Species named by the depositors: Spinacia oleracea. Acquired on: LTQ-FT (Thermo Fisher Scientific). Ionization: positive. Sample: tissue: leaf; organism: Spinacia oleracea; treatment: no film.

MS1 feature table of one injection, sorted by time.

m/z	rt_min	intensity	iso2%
1000.375	19.97	1.3e6	-
500.352	19.97	9.5e4	-
500.519	19.97	7.5e4	-
1006.385	19.97	6.3e4	-
1006.720	19.97	5.6e4	-
614.288	19.97	5.4e4	-
691.074	19.97	5.2e4	-
500.184	19.97	4.8e4	-
789.795	19.97	4.1e4	-
1105.698	19.97	3.6e4	-
394.902	19.97	3.4e4	-
1382.101	19.97	3.3e4	-
921.421	19.97	3.0e4	-
460.716	19.97	2.9e4	-
552.860	20.00	4.0e4	-
995.270	20.03	1.6e5	13
1119.753	20.03	3.4e4	-
1120.080	20.03	3.1e4	-
713.231	20.09	7.0e4	-
374.145	20.09	4.0e4	-
387.202	20.09	3.6e4	-
1141.329	20.13	1.8e5	18
688.655	20.13	5.8e4	-
602.699	20.13	4.2e4	-
602.950	20.13	3.6e4	-
602.574	20.13	3.2e4	-
235.181	20.16	1.3e5	-
706.546	20.16	8.1e4	-
706.820	20.16	5.3e4	-
688.513	20.16	3.4e4	-
688.942	20.16	3.2e4	-
706.911	20.16	3.2e4	-
777.201	20.19	8.9e4	-
647.835	20.19	7.9e4	-
776.900	20.19	6.9e4	-
863.333	20.19	5.3e4	-
706.364	20.19	4.2e4	-
863.111	20.19	4.1e4	-
602.825	20.19	3.9e4	-
863.221	20.19	3.5e4	-
688.799	20.19	3.5e4	-
706.273	20.19	2.9e4	-
777.100	20.22	1.1e5	-
706.638	20.22	9.8e4	-
777.001	20.22	9.5e4	-
647.668	20.22	8.2e4	-
647.751	20.22	7.3e4	-
706.729	20.22	7.2e4	-
777.301	20.22	6.8e4	-
706.455	20.22	6.4e4	-
647.584	20.22	4.2e4	-
647.500	20.22	3.6e4	-
707.001	20.22	2.9e4	-
706.547	20.25	6.9e4	-
563.235	20.28	1.8e5	-
694.774	20.31	6.5e4	-
694.573	20.31	5.1e4	-
694.974	20.31	4.4e4	-
694.372	20.31	3.2e4	-
579.146	20.31	3.1e4	-
657.168	20.34	9.5e4	-
1009.285	20.34	4.0e4	-
379.039	20.37	2.8e4	-
235.181	20.43	1.3e5	-
649.613	20.43	7.5e4	-
906.635	20.43	7.1e4	-
649.704	20.43	5.5e4	-
906.384	20.43	4.7e4	-
906.134	20.43	3.8e4	-
793.301	20.43	3.2e4	-
714.272	20.46	8.6e4	-
714.573	20.46	7.7e4	-
714.473	20.46	7.6e4	-
793.524	20.46	7.3e4	-
892.715	20.46	5.8e4	-
793.413	20.46	5.5e4	-
892.590	20.46	5.2e4	-
892.840	20.46	4.9e4	-
540.614	20.46	3.2e4	-
714.072	20.46	3.2e4	-
1020.243	20.46	3.0e4	-
503.250	20.46	2.8e4	-
649.430	20.49	8.6e4	-
714.373	20.49	8.4e4	-
714.173	20.49	7.5e4	-
649.521	20.49	6.9e4	-
380.033	20.49	5.3e4	-
649.339	20.49	4.5e4	-
595.562	20.49	3.1e4	-
892.463	20.52	4.1e4	-
773.215	20.61	5.1e5	7
589.194	20.68	3.0e4	-
593.246	20.71	5.2e4	-
431.192	20.71	4.9e4	-
803.224	20.74	1.1e7	7
267.748	20.74	3.3e5	-
401.612	20.74	2.8e5	-
401.620	20.74	1.5e5	-
235.181	20.74	1.4e5	-
671.184	20.74	1.1e5	7
1459.394	20.77	1.4e5	32
267.745	20.77	3.0e4	-
657.166	20.80	6.1e6	4
219.060	20.80	1.4e5	-
328.588	20.80	7.2e4	-
1313.333	20.83	3.7e5	25
328.583	20.83	2.0e5	-
657.124	20.83	3.7e4	-
329.085	20.83	3.0e4	-
607.204	20.86	1.0e5	-
593.246	20.89	1.1e5	-
610.273	20.89	3.6e4	-
685.162	20.96	3.9e4	-
1009.285	20.99	3.4e5	15
924.292	20.99	3.1e4	-
569.322	21.03	4.9e4	-
1122.145	21.03	3.8e4	-
982.192	21.03	2.8e4	-
1047.402	21.06	4.2e4	-
607.204	21.09	1.8e5	-
445.135	21.09	6.7e4	-
642.241	21.09	4.1e4	-
751.246	21.12	1.9e5	-
651.251	21.16	1.0e5	-
633.240	21.16	7.4e4	-
668.278	21.16	4.4e4	-
995.269	21.28	2.9e4	-
681.261	21.35	1.4e5	5
519.208	21.35	5.2e4	-
698.288	21.35	4.2e4	-
743.168	21.38	7.1e4	-
935.246	21.42	8.5e5	12
467.622	21.42	4.2e4	-
643.325	21.45	3.5e4	-
1273.313	21.48	3.4e4	30
787.195	21.55	3.7e4	-
965.258	21.58	5.5e5	13
235.181	21.58	1.3e5	-
633.240	21.64	5.4e4	-
403.217	21.68	6.2e4	-
599.199	21.68	4.4e4	-
935.244	21.71	1.7e6	10
467.622	21.71	9.3e4	-
451.218	21.71	6.6e4	-
649.235	21.75	3.3e4	-
627.157	21.78	1.3e5	-
235.181	21.81	1.3e5	-
540.613	21.81	3.3e4	-
641.173	21.85	8.3e4	-
965.257	21.95	2.0e6	11
482.627	21.95	1.2e5	-
994.940	21.95	3.1e4	-
837.248	22.01	9.0e4	11
671.182	22.04	9.2e6	5
1341.365	22.04	2.7e5	24
223.732	22.04	2.6e5	-
335.591	22.04	2.5e5	-
969.180	22.04	1.4e5	-
335.596	22.04	1.2e5	-
968.931	22.04	7.3e4	-
614.300	22.04	3.9e4	-
691.086	22.04	3.9e4	-
1358.391	22.04	3.4e4	-
552.871	22.04	3.3e4	-
1136.977	22.04	3.1e4	-
789.809	22.04	3.0e4	-
969.432	22.07	1.6e5	-
1319.417	22.07	5.2e4	-
1137.228	22.07	2.9e4	-
649.236	22.10	4.6e5	5
235.181	22.10	1.3e5	-
295.093	22.10	7.7e4	-
593.246	22.10	4.7e4	-
958.679	22.13	1.4e5	-
958.429	22.13	1.3e5	-
666.263	22.13	1.1e5	-
959.179	22.13	7.3e4	-
958.178	22.13	5.9e4	-
691.072	22.13	2.9e4	-
937.168	22.19	1.0e5	-
936.917	22.19	7.7e4	-
937.668	22.19	4.9e4	-
1118.727	22.19	4.4e4	37
936.667	22.19	3.8e4	-
235.181	22.22	1.4e5	-
926.417	22.26	1.2e5	-
926.167	22.26	1.1e5	-
925.916	22.26	5.7e4	-
949.262	22.29	4.0e5	13
681.261	22.36	8.2e4	-
519.208	22.36	3.2e4	-
698.288	22.36	3.1e4	-
979.273	22.39	2.6e5	13
481.317	22.39	1.4e5	-
445.296	22.39	5.5e4	-
1009.285	22.39	5.3e4	-
463.306	22.39	4.2e4	-
637.214	22.39	3.0e4	-
771.272	22.49	2.9e4	-
949.262	22.53	8.2e5	11
474.629	22.53	3.8e4	-
919.253	22.53	3.0e4	14
841.353	22.56	3.2e4	-
757.184	22.63	1.0e5	-
1069.342	22.66	5.7e4	11
979.271	22.73	2.1e6	11
489.635	22.73	1.1e5	-
996.302	22.73	4.0e4	-
415.216	22.76	8.6e4	-
1281.580	22.80	3.1e4	-
841.352	22.83	1.9e5	11
495.114	22.89	2.1e6	2
989.223	22.89	1.8e5	16
247.557	22.89	7.2e4	-
1297.313	22.95	8.1e4	-
803.204	22.97	1.1e6	10
252.087	22.97	1.1e5	-
401.601	22.97	5.1e4	-
455.192	22.97	4.6e4	-
457.208	23.04	1.1e5	-
965.260	23.04	4.6e4	-
235.181	23.14	1.1e5	-
833.185	23.14	7.0e4	21
833.212	23.17	3.3e6	7
416.606	23.17	1.6e5	-
277.745	23.17	4.4e4	-
277.742	23.17	3.5e4	-
416.615	23.17	3.1e4	-
540.613	23.27	4.1e4	-
839.337	23.30	3.7e4	-
677.136	23.37	3.9e4	-
1281.578	23.41	5.1e5	26
589.193	23.41	4.5e5	4
235.181	23.41	1.4e5	-
1282.081	23.41	7.3e4	-
695.366	23.41	6.8e4	-
827.408	23.41	5.8e4	-
1298.607	23.41	5.6e4	-
624.230	23.41	4.2e4	-
581.115	23.41	3.9e4	-
1135.522	23.41	3.7e4	-
519.333	23.41	3.7e4	-
1119.526	23.41	3.2e4	-
1149.536	23.44	1.2e5	20
1083.358	23.44	6.6e4	-
979.274	23.44	5.8e4	-
841.423	23.44	2.8e4	-
467.159	23.51	3.6e4	-
609.219	23.58	8.3e4	5
811.420	23.58	8.2e4	-
622.214	23.58	3.3e4	-
609.282	23.61	2.7e5	6
841.353	23.61	3.5e4	-
810.417	23.64	2.2e5	-
540.948	23.67	3.0e4	-
811.920	23.70	3.2e4	-
509.130	23.73	6.9e4	-
431.192	23.79	1.4e5	-
592.204	23.79	7.6e4	-
448.218	23.79	4.2e4	-
695.294	23.83	3.6e4	-
473.202	23.86	1.1e5	-
490.229	23.86	3.6e4	-
1251.567	23.89	5.6e4	27
763.293	23.89	4.1e4	-
291.098	23.95	4.1e5	-
581.189	23.95	9.7e4	-
308.124	23.95	4.5e4	-
899.374	23.95	3.5e4	-
1119.526	23.95	2.9e4	-
833.215	23.97	3.5e4	-
817.219	24.03	1.5e6	10
408.609	24.03	5.8e4	-
668.367	24.16	3.9e4	-
847.229	24.19	4.5e6	9
423.614	24.19	1.7e5	-
235.181	24.19	1.2e5	-
282.417	24.19	1.1e5	-
423.623	24.19	5.6e4	-
609.219	24.23	3.2e4	-
509.130	24.26	4.6e5	-
817.221	24.26	4.4e5	10
375.156	24.30	3.8e4	-
693.278	24.36	4.0e4	-
677.283	24.39	5.8e4	-
509.093	24.39	5.5e4	-
592.204	24.46	4.9e4	-
379.039	24.49	3.3e4	-
979.449	24.49	3.2e4	-
1353.268	24.59	5.2e4	31
694.163	24.67	1.6e5	9
1015.201	24.67	1.4e5	13
1032.228	24.67	1.1e5	15
677.136	24.67	8.4e4	10
823.173	24.67	8.1e4	14
485.109	24.67	7.9e4	-
655.152	24.67	4.9e4	-
1370.294	24.67	3.9e4	24
847.231	24.74	1.2e5	12
947.346	24.74	3.5e4	18
597.240	24.81	5.3e4	-
607.203	24.81	3.6e4	-
979.951	24.81	3.2e4	-
540.947	24.84	2.8e4	-
235.181	24.87	1.4e5	-
1118.727	24.87	3.7e4	27
509.130	24.93	1.0e5	-
174.371	24.98	3.6e4	-
691.065	24.98	2.9e4	-
1131.386	25.01	3.1e4	-
523.108	25.07	7.1e6	2
1045.212	25.07	1.1e6	16
174.372	25.07	1.6e5	-
261.557	25.07	8.3e4	-
691.051	25.07	4.6e4	-
522.603	25.07	4.3e4	-
614.269	25.07	4.0e4	-
789.767	25.07	3.8e4	-
262.056	25.07	3.2e4	-
552.844	25.07	3.2e4	-
1045.162	25.09	6.8e4	18
523.081	25.12	4.3e4	-
614.291	25.12	3.3e4	-
691.081	25.15	3.9e4	-
552.869	25.15	2.9e4	-
679.299	25.20	1.6e5	-
692.367	25.23	3.4e4	-
540.948	25.32	3.4e4	-
1119.730	25.51	3.2e4	-
235.181	25.54	1.2e5	-
226.437	25.54	3.6e4	-
679.298	25.56	1.9e6	6
339.648	25.56	7.3e4	-
1118.726	25.59	5.2e4	-
235.181	25.70	1.4e5	-
523.145	25.70	6.1e4	-
507.114	25.75	5.0e5	2
1013.223	25.75	3.2e4	-
1147.485	25.78	3.4e4	23
572.265	25.83	3.4e4	-
268.562	25.86	6.5e4	-
691.067	25.89	3.6e4	-
614.284	25.89	3.2e4	-
789.783	25.89	2.9e4	-
537.124	25.91	4.8e6	2
1073.242	25.91	1.1e6	17
268.562	25.91	1.8e5	-
179.044	25.91	1.1e5	-
1145.403	25.91	5.4e4	29
536.619	25.91	4.7e4	-
235.181	25.94	1.6e5	-
268.565	25.94	5.7e4	-
537.138	25.94	4.9e4	-
691.040	26.00	2.8e4	-
677.283	26.06	2.6e5	8
572.265	26.06	9.4e4	-
659.273	26.09	3.2e4	-
595.130	26.15	4.4e4	-
762.349	26.24	5.2e4	-
407.219	26.27	8.1e4	-
1397.626	26.45	7.3e4	30
765.299	26.55	1.2e5	10
1265.584	26.58	3.9e4	21
235.181	26.64	1.3e5	-
609.146	26.71	4.0e4	-
1263.567	26.83	3.1e4	-
1265.583	26.93	7.0e5	22
1266.086	26.93	1.3e5	-
1119.526	26.93	5.1e4	21
1103.530	26.93	4.4e4	22
1284.591	26.93	3.0e4	-
680.374	26.93	3.0e4	-
1282.611	26.97	7.5e4	29
812.415	26.97	4.1e4	-
1265.509	26.97	4.0e4	25
503.338	26.97	3.8e4	-
957.471	26.97	3.1e4	-
653.136	27.01	3.7e4	-
1133.541	27.12	3.3e5	22
679.370	27.12	7.2e4	-
1150.567	27.12	6.5e4	29
825.429	27.12	5.7e4	-
807.347	27.12	4.5e4	-
971.488	27.12	3.3e4	-
987.481	27.12	3.2e4	-
1367.616	27.29	9.1e4	26
1235.574	27.45	8.0e4	27
932.640	27.45	6.4e4	-
932.211	27.45	3.5e4	-
932.783	27.48	6.0e4	-
932.353	27.48	4.8e4	-
932.925	27.48	3.5e4	-
1087.577	27.48	3.3e4	-
932.498	27.51	6.0e4	-
614.272	27.59	2.9e4	-
236.184	27.59	2.9e4	-
691.051	27.59	2.9e4	-
521.093	27.62	3.2e6	2
1041.181	27.62	5.6e5	18
260.546	27.62	1.2e5	-
